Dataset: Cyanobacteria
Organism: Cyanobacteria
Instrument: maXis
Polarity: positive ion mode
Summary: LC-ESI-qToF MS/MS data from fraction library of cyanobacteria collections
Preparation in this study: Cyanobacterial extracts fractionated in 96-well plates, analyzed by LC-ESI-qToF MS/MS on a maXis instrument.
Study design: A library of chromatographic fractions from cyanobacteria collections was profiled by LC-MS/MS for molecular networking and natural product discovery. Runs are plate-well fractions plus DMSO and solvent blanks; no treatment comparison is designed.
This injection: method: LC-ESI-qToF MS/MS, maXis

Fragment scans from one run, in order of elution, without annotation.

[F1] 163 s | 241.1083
134.9768 124
145.9835 81
146.0075 91
162.9731 999
163.9757 122
179.1087 131
180.9832 111
211.0768 81
223.1275 117
241.1049 757

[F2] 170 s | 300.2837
137.0588 369
140.1395 585
155.1078 585
165.0735 388
204.8866 343
209.1565 388
219.0957 515
220.1070 999
235.1680 420
249.0972 343

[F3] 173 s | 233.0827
115.0767 150
155.1226 92
175.0539 99
182.0772 97
190.0526 106
191.1379 160
199.0792 92
199.1134 92
214.0863 91
233.0792 999

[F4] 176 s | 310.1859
123.0775 63
189.1237 50
194.1007 63
196.1127 76
233.0735 44
234.1567 52
241.1047 53
250.1589 999
251.1641 165
291.1961 58

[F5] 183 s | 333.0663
105.0685 252
255.1190 583
256.1288 220
271.1664 246
275.9904 999
276.9827 223
277.9870 554
290.0032 427
292.0000 284
331.1771 286

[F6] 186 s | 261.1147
131.1200 55
155.0854 73
175.0724 50
179.1075 129
201.0947 69
202.0920 74
223.0837 48
235.0255 51
259.1308 62
261.1109 999

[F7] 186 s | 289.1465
121.0634 606
163.1085 819
171.1187 648
229.0835 617
229.1205 723
233.1234 638
244.0936 723
249.7603 617
251.7384 723
287.1587 999

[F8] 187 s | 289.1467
134.1180 579
174.0627 530
189.1272 759
219.0976 539
229.1257 999
233.1559 600
251.7328 679
260.1607 569
271.0977 670
287.1554 639

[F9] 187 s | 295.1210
129.0681 310
153.0918 310
160.1353 999
165.0681 304
197.1329 326
235.0930 566
248.0867 294
275.1978 486
293.1369 310
293.2072 310

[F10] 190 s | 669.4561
167.1099 93
196.1330 999
197.1362 187
227.0638 95
307.1945 102
341.1483 133
345.1727 95
431.1744 118
540.3669 237
667.3517 126

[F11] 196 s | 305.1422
131.0885 618
151.1109 500
155.1052 362
197.1832 295
203.1034 409
229.0787 300
247.1306 999
248.1356 376
272.1078 285
303.1593 571

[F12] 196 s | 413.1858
127.0771 460
174.0573 443
214.1328 443
215.1475 530
225.1125 452
277.1738 478
309.1379 999
347.1682 443
410.2656 817
411.2144 617

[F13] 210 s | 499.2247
160.0944 80
267.1406 81
277.1870 85
290.1108 84
309.1294 119
395.1736 140
445.1627 84
452.2366 87
454.2152 84
499.2174 999

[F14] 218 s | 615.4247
253.2296 182
309.1734 999
310.1734 184
326.1753 182
327.1849 768
328.1935 458
345.1950 312
597.4028 635
598.4093 189
599.4133 256

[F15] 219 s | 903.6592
309.1743 215
327.1835 298
345.1919 234
579.3923 434
580.3958 122
597.4014 405
598.4035 187
615.4155 999
616.4148 426
617.4190 92

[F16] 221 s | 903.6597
309.1732 214
327.1842 268
345.1938 113
579.3940 252
580.3956 115
597.4041 308
598.4064 103
615.4144 999
616.4163 333
617.4191 87

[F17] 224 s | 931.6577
315.1905 373
316.1924 126
333.2011 999
334.2080 247
353.1542 202
355.1851 209
625.3970 293
626.4041 135
643.4111 842
644.4121 388

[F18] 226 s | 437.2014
121.1028 94
148.0005 94
227.1356 99
235.1658 117
309.1835 101
347.7210 98
349.2033 94
369.6897 99
423.7430 98
437.1952 999

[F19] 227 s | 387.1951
107.0874 130
135.0761 191
142.1214 386
274.1985 142
299.7076 183
308.2125 195
309.2004 129
311.2189 999
312.2227 206
333.1983 121

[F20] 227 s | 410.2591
95.0849 76
269.1389 75
300.6905 77
311.2157 71
327.6850 77
333.2016 298
334.2051 93
391.2914 75
393.2067 85
410.2530 999

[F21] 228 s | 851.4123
137.0098 40
235.1689 39
248.8208 35
334.2091 38
437.1937 999
438.1974 265
439.1998 107
465.1045 34
706.3083 34
808.0001 32

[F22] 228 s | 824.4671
257.0915 59
269.1325 170
322.1425 62
410.2504 681
411.2556 276
437.1931 999
438.1946 320
439.1954 84
506.9790 73
805.3884 62

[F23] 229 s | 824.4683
269.1393 80
326.1808 44
351.2109 66
394.2575 36
410.2525 527
411.2531 208
437.1935 999
438.1944 206
439.1912 62
440.1906 46

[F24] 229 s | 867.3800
174.0207 31
437.1939 88
439.1977 47
453.1663 999
454.1724 385
455.1689 107
456.1813 32
518.6561 32
543.2484 28
613.1376 32

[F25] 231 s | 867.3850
418.8902 32
437.1928 146
438.1945 42
453.1671 999
454.1718 271
455.1690 137
456.1693 46
539.2573 42
569.7825 31
820.0891 32

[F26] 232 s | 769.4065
122.1035 35
189.1292 35
212.1571 37
355.1890 182
356.1941 95
434.3662 36
437.1931 999
438.1975 328
439.1971 88
565.2923 38

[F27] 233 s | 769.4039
317.0547 23
355.1900 197
356.1928 56
437.1929 999
438.1963 406
438.2433 24
439.1984 105
440.2260 26
453.1723 30
511.0919 23

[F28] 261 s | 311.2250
101.0100 145
169.1250 165
205.1285 183
223.1313 171
250.1251 138
273.1830 151
291.1968 999
292.1987 446
293.2077 250
309.1302 193

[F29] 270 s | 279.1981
129.0861 189
133.0873 196
135.1163 357
177.1313 189
183.0721 179
218.1059 179
224.0596 196
260.1253 182
277.1813 292
277.2185 999

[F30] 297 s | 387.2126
149.0605 393
261.1344 420
291.1646 861
297.1746 496
307.7474 400
309.1750 999
327.1869 510
341.2092 420
350.2120 407
355.1820 475

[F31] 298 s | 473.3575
295.2078 111
295.7111 98
304.2160 240
304.7199 125
313.2202 196
314.2222 67
322.2266 999
322.7273 368
323.2272 107
325.2324 67

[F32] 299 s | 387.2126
245.1600 458
281.1826 503
291.1622 639
292.1687 999
295.1529 624
309.1754 714
320.2198 511
322.7248 473
327.1769 834
345.1957 639

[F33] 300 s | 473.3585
295.2089 113
304.2165 207
304.7154 123
305.2185 68
313.2191 187
313.7202 144
322.2257 999
322.7277 324
323.2289 91
324.7279 54

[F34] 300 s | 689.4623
309.1724 225
310.1765 87
325.2369 66
327.1833 183
345.1951 53
369.1972 38
387.2049 999
388.2079 343
389.2114 102
405.2148 80

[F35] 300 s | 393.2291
207.0598 69
235.1293 78
249.1659 80
288.1716 73
289.1758 102
325.2355 999
326.2368 184
333.7068 70
347.2212 117
367.6653 68

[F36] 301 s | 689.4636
291.1594 39
309.1723 133
325.2351 51
327.1827 90
345.1923 25
387.2058 999
388.2083 175
391.2034 24
405.2131 106
612.4299 24

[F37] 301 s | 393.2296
164.0009 90
235.1293 150
249.1565 69
289.1735 102
325.2348 999
326.2371 185
337.1841 62
338.6548 67
343.2225 64
347.2144 166

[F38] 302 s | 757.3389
281.1000 360
325.2371 774
367.1337 290
377.1582 999
378.1595 425
395.1674 318
396.1770 326
455.1954 880
456.1941 321
481.2087 295

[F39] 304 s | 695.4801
325.2355 999
326.2388 142
388.2236 35
391.2003 21
393.1507 34
393.2217 140
394.2253 52
397.2600 23
653.3793 37

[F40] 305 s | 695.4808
260.9123 25
309.1754 30
324.2281 26
325.2345 999
326.2378 205
327.2372 45
373.1722 26
393.2246 128
394.2276 34
403.1507 29

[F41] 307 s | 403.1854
104.9644 60
124.9681 66
148.0805 63
190.9756 56
225.2171 96
325.2349 999
326.2400 364
327.2427 61
357.1725 175
359.1925 76

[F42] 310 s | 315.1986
100.9999 550
136.9747 584
161.0931 550
225.1572 550
251.1585 617
272.1667 584
296.7208 595
306.7842 584
313.2073 875
313.2332 999

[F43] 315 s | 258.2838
97.1001 339
133.1034 326
183.1428 353
194.0794 406
194.9621 306
200.9260 306
205.8618 393
225.1006 326
240.2729 599
256.2634 999

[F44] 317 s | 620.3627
105.0704 691
190.9122 838
236.0894 999
243.0720 793
268.1563 676
405.4796 793
463.2788 852
469.8028 691
532.7324 896
548.3029 940

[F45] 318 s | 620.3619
230.9275 420
241.0929 413
308.1459 841
318.2341 627
449.2241 999
450.2193 468
507.3193 372
535.2956 648
536.3091 420
548.2910 613

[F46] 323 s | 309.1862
153.0178 97
155.0874 92
164.0938 132
165.0229 93
245.1563 161
290.2000 999
290.7021 460
291.1607 208
299.2056 841
299.7073 134

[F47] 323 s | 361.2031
133.0850 85
224.0507 71
226.9496 88
290.7044 72
293.2088 999
294.2120 177
299.1737 75
299.1978 74
315.1895 97
336.1947 82

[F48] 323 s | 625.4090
291.1642 325
309.1741 999
310.1745 250
327.1842 440
328.1872 183
351.2170 190
355.1810 335
356.9069 189
373.1873 183
579.3919 442

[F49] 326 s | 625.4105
291.1622 475
297.1632 195
309.1741 912
310.1758 284
327.1823 999
328.1861 252
345.1952 268
355.1771 703
373.1896 423
579.3961 544

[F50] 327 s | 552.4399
235.2034 163
253.2166 410
271.2258 179
279.1936 999
280.1989 316
293.2024 292
294.2065 157
417.3182 450
417.8224 304
425.3107 237

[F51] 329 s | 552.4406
235.2052 240
253.2150 203
279.1926 999
280.1982 300
293.2069 565
417.3209 185
417.8255 323
418.3198 152
425.3117 277
425.8105 165

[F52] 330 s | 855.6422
313.1950 384
315.1931 185
323.1798 343
331.2082 269
341.1894 528
565.4058 351
566.4079 205
567.4003 323
585.4102 999
586.4127 424

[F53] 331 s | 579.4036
232.8094 23
279.0999 27
299.1384 24
306.2111 32
307.2259 30
309.1827 999
310.1832 159
311.1811 112
312.1814 22
441.3256 38

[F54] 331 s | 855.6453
295.1831 162
313.1949 414
331.2066 195
341.1912 347
359.1979 176
529.3846 170
565.4046 405
567.4002 252
585.4115 999
586.4126 230

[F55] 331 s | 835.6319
226.9501 304
293.2079 999
294.2152 248
295.1584 899
296.1957 191
301.1767 339
313.1678 342
331.2016 167
565.3840 955
566.3859 333

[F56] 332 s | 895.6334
309.1735 437
310.1776 128
327.1843 378
345.1932 92
355.1779 356
356.1802 109
373.1890 265
579.3913 220
625.3986 999
626.4036 324

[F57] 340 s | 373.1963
187.1146 73
196.1199 73
214.0862 77
293.2091 999
294.2147 265
309.1708 145
316.0526 86
333.1510 151
355.7645 78
371.1721 107

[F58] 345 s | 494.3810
309.1724 177
318.2325 231
318.7238 169
327.1820 158
327.2379 362
327.7396 284
336.2424 999
336.7454 763
337.2486 266
337.7420 144

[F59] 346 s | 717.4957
309.1740 185
311.1325 82
327.1834 162
339.2515 236
345.1929 97
349.2292 84
401.2205 999
402.2234 216
419.2298 136
570.2809 83

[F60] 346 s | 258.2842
59.8899 155
125.0971 158
143.9944 167
163.1483 155
173.1370 186
199.1106 155
205.8019 152
208.1181 164
256.2611 183
256.2981 999
